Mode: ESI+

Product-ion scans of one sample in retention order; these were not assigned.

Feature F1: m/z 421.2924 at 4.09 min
419.2370,100%;421.2931,75%;419.2793,70%;361.2318,18%;403.2283,17%;193.1269,12%;151.0746,11%;401.2744,10%;169.0781,9%;191.1190,9%;235.1409,9%;403.2849,9%;205.0876,8%;291.1580,8%

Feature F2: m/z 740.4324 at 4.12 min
184.0721,100%;740.4335,93%;722.4244,9%;737.4245,9%;738.4161,8%;124.9989,5%;185.0720,5%;89.0592,4%;377.1885,4%;123.0388,4%;401.2198,4%;529.1907,3%;186.0840,3%;205.0846,3%

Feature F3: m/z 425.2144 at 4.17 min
425.2161,100%;423.2386,32%;423.2057,21%;235.1304,12%;408.2758,11%;211.0835,10%;159.1078,9%;423.1575,9%;217.1169,8%;393.2678,8%;323.1757,8%;123.0788,8%;143.1068,7%;206.1131,7%

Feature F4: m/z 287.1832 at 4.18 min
287.1852,100%;160.0600,10%;211.0638,9%;285.1773,9%;234.1364,8%;156.0103,7%;193.0607,7%;202.0653,7%;175.0878,7%;147.0491,6%;199.0889,6%;81.0648,6%;133.1012,6%;161.1361,6%

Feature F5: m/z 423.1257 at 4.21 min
421.2526,100%;285.0235,85%;421.2193,80%;287.0166,65%;423.1232,37%;191.0312,33%;177.1121,30%;403.2366,26%;107.0840,24%;139.1098,23%;404.2707,23%;133.0999,21%;227.1381,21%;386.2205,21%

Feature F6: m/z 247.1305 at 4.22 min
247.1319,100%;237.1136,16%;163.1209,12%;173.0917,12%;180.0971,10%;125.0777,9%;180.0801,8%;204.0761,7%;122.0269,7%;157.0690,7%;201.1539,7%;217.0659,7%;231.8040,7%;239.1250,7%

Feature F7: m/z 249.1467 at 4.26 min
249.1477,100%;207.1086,9%;178.1033,8%;189.0416,8%;149.0556,7%;152.0557,7%;101.0524,7%;159.0702,7%;183.2119,7%;233.2242,7%;131.0001,6%;204.0633,6%;95.0476,6%;99.0820,6%

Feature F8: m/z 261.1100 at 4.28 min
261.1119,100%;232.1007,6%;97.1046,6%;115.0336,6%;223.1049,6%;219.0901,6%;122.0584,5%;244.1040,5%;211.1005,5%;242.1355,5%;252.1888,5%;228.1334,5%;203.0002,5%;241.1463,5%

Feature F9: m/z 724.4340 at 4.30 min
184.0731,100%;133.0886,14%;165.0826,14%;277.1132,13%;249.1870,13%;721.4677,13%;233.1137,12%;241.1297,12%;255.1437,11%;385.2127,11%;722.4212,11%;211.0734,11%;369.1945,11%;379.2195,10%

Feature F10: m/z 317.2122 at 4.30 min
317.2130,100%;253.1991,24%;271.1963,20%;123.1172,19%;197.1320,17%;149.0559,16%;141.0873,16%;211.1480,16%;147.1136,13%;299.1926,13%;163.1098,12%;133.0994,11%;186.0803,11%;93.0730,11%

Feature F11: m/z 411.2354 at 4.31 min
411.2345,100%;109.0626,14%;409.2553,14%;409.2218,13%;119.0864,10%;169.0852,10%;211.1334,8%;251.1274,7%;393.2611,7%;240.1594,7%;395.2896,7%;131.0850,7%;195.1006,6%;121.0991,6%

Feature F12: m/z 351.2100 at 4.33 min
351.2149,100%;349.2001,29%;151.1105,5%;169.0987,5%;313.1808,5%;137.0963,5%;177.0096,5%;227.0931,5%;261.1507,5%;195.1030,5%;294.1518,5%;301.1575,5%;85.0622,4%;121.0653,4%

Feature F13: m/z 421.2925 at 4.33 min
421.2911,100%;419.2758,64%;419.2412,49%;361.2319,12%;249.1528,5%;153.1054,5%;275.1102,5%;319.1847,4%;85.0644,4%;183.1037,4%;145.0999,4%;403.2774,4%;191.1371,4%;265.1408,4%

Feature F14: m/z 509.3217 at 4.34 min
509.3204,100%;507.3226,30%;507.2545,17%;506.2787,13%;491.2622,11%;155.1056,11%;506.3196,10%;89.0596,9%;139.0734,9%;208.0348,8%;109.0665,8%;177.1156,8%;210.1196,8%;223.1555,8%

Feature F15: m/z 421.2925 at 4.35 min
421.2909,100%;419.2776,66%;419.2444,25%;361.2328,12%;403.2773,7%;419.1956,6%;133.0844,4%;401.2419,4%;89.0638,3%;107.0855,3%;139.0755,3%;173.1360,3%;257.0762,3%;258.1646,2%

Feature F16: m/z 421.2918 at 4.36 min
421.2932,100%;419.2767,41%;419.2426,30%;361.2349,10%;403.2821,5%;225.1557,3%;177.0987,3%;221.1163,3%;323.1482,3%;405.2223,3%;231.1421,2%;171.1024,2%;131.0900,2%;111.0768,2%

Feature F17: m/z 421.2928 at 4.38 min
421.2918,100%;419.2756,38%;361.2377,6%;403.2880,4%;404.2931,4%;401.2198,3%;163.0752,3%;109.0998,2%;168.0703,2%;263.1268,2%;89.0622,2%;207.1411,2%;141.0892,2%;191.1427,2%

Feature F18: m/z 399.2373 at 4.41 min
399.2386,100%;211.1319,22%;397.2228,15%;227.1338,13%;397.1931,11%;167.1066,11%;189.0891,11%;209.1181,11%;141.0968,9%;393.9746,9%;97.1006,9%;99.0440,9%;173.0919,9%;113.0592,8%

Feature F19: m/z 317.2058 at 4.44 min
111.0798,100%;217.0867,79%;93.0705,62%;173.0934,56%;246.1183,53%;211.0568,48%;236.1669,48%;155.1060,45%;263.0851,44%;299.2251,44%;120.0816,42%;166.0948,42%;208.0288,42%;226.2210,42%

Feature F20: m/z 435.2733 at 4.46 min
435.2729,100%;433.2561,22%;319.1913,8%;377.2303,3%;399.2434,3%;417.2612,3%;233.1171,3%;229.1438,2%;227.1282,2%;245.1385,2%;171.1036,2%;421.2908,2%;320.1934,2%;400.2382,1%

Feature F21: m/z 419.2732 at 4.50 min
419.2760,100%;399.2372,58%;227.1255,39%;417.2559,28%;245.1396,27%;417.2273,23%;229.1451,16%;171.1040,14%;361.2286,11%;400.2408,8%;109.1061,8%;125.0923,7%;133.1073,6%;228.1328,6%

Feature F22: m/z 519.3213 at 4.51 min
517.3138,100%;461.2901,29%;516.3008,28%;125.0929,23%;191.1066,21%;207.0984,21%;459.2660,20%;359.2083,19%;359.2405,17%;483.3133,17%;89.0618,17%;235.1362,17%;221.1229,16%;387.2390,16%

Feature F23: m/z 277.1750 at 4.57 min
277.1788,100%;133.1006,9%;105.0676,6%;266.1027,6%;99.0412,6%;185.0795,6%;227.0956,6%;149.1329,5%;143.0037,5%;275.2774,5%;107.0917,5%;259.1249,5%;81.0630,5%;119.0934,5%

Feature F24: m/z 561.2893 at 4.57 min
559.3170,100%;89.0601,35%;363.2335,15%;447.2657,15%;85.0644,14%;303.1928,13%;227.1241,13%;245.1168,13%;298.1788,13%;415.2362,12%;127.1107,12%;401.2239,12%;175.1139,12%;115.0756,12%

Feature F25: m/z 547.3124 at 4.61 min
545.3494,100%;373.2223,87%;529.3025,60%;545.3156,56%;227.1306,54%;387.2052,46%;231.1228,43%;530.3040,36%;245.1394,34%;401.2173,32%;199.0927,30%;359.2073,30%;171.0982,26%;511.3009,25%

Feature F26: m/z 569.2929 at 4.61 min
569.2928,100%;567.3183,31%;566.3747,26%;101.0606,14%;453.2427,10%;133.0849,10%;333.1793,8%;123.0405,8%;171.1017,8%;161.1292,7%;371.1586,7%;207.1384,7%;168.1062,7%;227.1400,7%

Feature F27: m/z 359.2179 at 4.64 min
359.2214,100%;357.2009,27%;341.2013,15%;357.2640,15%;323.1943,10%;127.0706,9%;109.1000,8%;251.1551,8%;264.1476,8%;218.0399,7%;235.1414,7%;123.1123,7%;236.0692,7%;274.1505,7%

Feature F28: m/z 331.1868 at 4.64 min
331.1885,100%;295.2216,12%;239.1428,11%;113.0587,10%;266.1841,10%;195.1270,9%;329.1506,8%;240.1044,8%;304.1935,8%;261.1514,7%;322.1048,7%;329.6606,7%;133.1043,7%;203.1754,7%

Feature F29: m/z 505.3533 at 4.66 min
505.3477,100%;503.2955,75%;503.3398,47%;485.3162,15%;177.0895,12%;89.0582,11%;123.0789,11%;243.1495,9%;275.2097,9%;502.3032,8%;183.1002,8%;503.2239,8%;487.3321,7%;115.0726,7%

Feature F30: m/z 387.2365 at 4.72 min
387.2386,100%;385.2412,17%;369.2686,10%;235.1368,8%;177.1054,8%;338.6895,7%;105.0725,7%;243.0890,7%;218.1142,7%;331.1952,7%;335.2860,7%;385.3057,7%;213.1160,6%;228.1531,6%
